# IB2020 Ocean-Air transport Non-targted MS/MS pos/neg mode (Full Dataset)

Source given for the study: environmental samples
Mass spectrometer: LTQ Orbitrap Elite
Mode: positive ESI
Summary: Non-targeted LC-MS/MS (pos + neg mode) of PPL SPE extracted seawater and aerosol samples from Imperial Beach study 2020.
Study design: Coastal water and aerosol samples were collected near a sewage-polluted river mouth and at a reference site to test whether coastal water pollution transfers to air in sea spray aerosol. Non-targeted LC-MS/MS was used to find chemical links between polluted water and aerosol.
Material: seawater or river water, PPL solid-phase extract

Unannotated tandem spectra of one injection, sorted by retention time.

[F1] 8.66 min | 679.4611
| m/z (Th) | int |
| ----- | ----- |
| 679.4589 | 999 |
| 679.6019 | 28 |

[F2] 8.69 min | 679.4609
| m/z (Th) | int |
| ----- | ----- |
| 679.4581 | 999 |

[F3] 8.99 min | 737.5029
| m/z (Th) | int |
| ----- | ----- |
| 737.5001 | 999 |

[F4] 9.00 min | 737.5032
| m/z (Th) | int |
| ----- | ----- |
| 737.5000 | 999 |

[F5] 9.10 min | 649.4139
| m/z (Th) | int |
| ----- | ----- |
| 460.3984 | 6 |
| 649.4118 | 999 |

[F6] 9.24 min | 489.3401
| m/z (Th) | int |
| ----- | ----- |
| 489.3020 | 541 |
| 489.3359 | 999 |

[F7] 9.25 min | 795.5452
| m/z (Th) | int |
| ----- | ----- |
| 795.5421 | 999 |

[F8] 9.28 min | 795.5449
| m/z (Th) | int |
| ----- | ----- |
| 795.5413 | 999 |

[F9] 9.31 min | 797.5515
| m/z (Th) | int |
| ----- | ----- |
| 795.5406 | 829 |
| 797.5423 | 999 |

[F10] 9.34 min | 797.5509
| m/z (Th) | int |
| ----- | ----- |
| 795.5416 | 748 |
| 797.5407 | 999 |

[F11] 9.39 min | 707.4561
| m/z (Th) | int |
| ----- | ----- |
| 707.4531 | 999 |

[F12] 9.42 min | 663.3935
| m/z (Th) | int |
| ----- | ----- |
| 663.3900 | 999 |
| 663.5283 | 30 |

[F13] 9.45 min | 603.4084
| m/z (Th) | int |
| ----- | ----- |
| 561.3574 | 6 |
| 603.4059 | 999 |

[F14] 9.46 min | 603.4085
| m/z (Th) | int |
| ----- | ----- |
| 561.3613 | 6 |
| 603.4063 | 999 |

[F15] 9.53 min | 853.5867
| m/z (Th) | int |
| ----- | ----- |
| 853.5837 | 999 |
| 853.7888 | 26 |

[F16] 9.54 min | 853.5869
| m/z (Th) | int |
| ----- | ----- |
| 853.5831 | 999 |
| 853.7872 | 28 |

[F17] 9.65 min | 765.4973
| m/z (Th) | int |
| ----- | ----- |
| 765.4940 | 999 |
| 765.6127 | 33 |
| 765.6675 | 31 |

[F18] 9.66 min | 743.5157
| m/z (Th) | int |
| ----- | ----- |
| 80.0951 | 360 |
| 86.9273 | 313 |
| 97.9984 | 318 |
| 117.0037 | 382 |
| 131.1698 | 334 |
| 133.0846 | 396 |
| 143.9880 | 292 |
| 145.0851 | 999 |
| 145.8723 | 309 |
| 156.9911 | 386 |
| 268.3270 | 331 |
| 308.9787 | 322 |
| 313.1519 | 642 |
| 393.2045 | 380 |
| 404.0509 | 398 |
| 424.8608 | 320 |
| 458.9920 | 317 |
| 469.3350 | 376 |

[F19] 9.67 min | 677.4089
| m/z (Th) | int |
| ----- | ----- |
| 677.4053 | 999 |

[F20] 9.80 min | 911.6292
| m/z (Th) | int |
| ----- | ----- |
| 911.6238 | 999 |
| 911.7764 | 42 |
| 911.8496 | 40 |

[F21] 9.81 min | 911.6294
| m/z (Th) | int |
| ----- | ----- |
| 911.6245 | 999 |
| 911.7775 | 43 |
| 911.8503 | 39 |

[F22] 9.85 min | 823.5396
| m/z (Th) | int |
| ----- | ----- |
| 823.5367 | 999 |

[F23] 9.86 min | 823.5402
| m/z (Th) | int |
| ----- | ----- |
| 823.5356 | 999 |
| 823.6670 | 43 |
| 823.7293 | 35 |

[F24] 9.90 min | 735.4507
| m/z (Th) | int |
| ----- | ----- |
| 735.4475 | 999 |

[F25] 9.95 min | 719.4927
| m/z (Th) | int |
| ----- | ----- |
| 719.4893 | 999 |

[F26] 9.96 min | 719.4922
| m/z (Th) | int |
| ----- | ----- |
| 719.4887 | 999 |
| 719.6465 | 30 |

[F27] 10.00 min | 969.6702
| m/z (Th) | int |
| ----- | ----- |
| 969.6652 | 999 |
| 969.8315 | 49 |
| 969.9128 | 40 |

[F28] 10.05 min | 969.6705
| m/z (Th) | int |
| ----- | ----- |
| 969.6643 | 999 |
| 969.9113 | 31 |

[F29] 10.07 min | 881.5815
| m/z (Th) | int |
| ----- | ----- |
| 881.5771 | 999 |
| 881.7221 | 42 |
| 881.7907 | 41 |

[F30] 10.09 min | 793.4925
| m/z (Th) | int |
| ----- | ----- |
| 793.4882 | 999 |
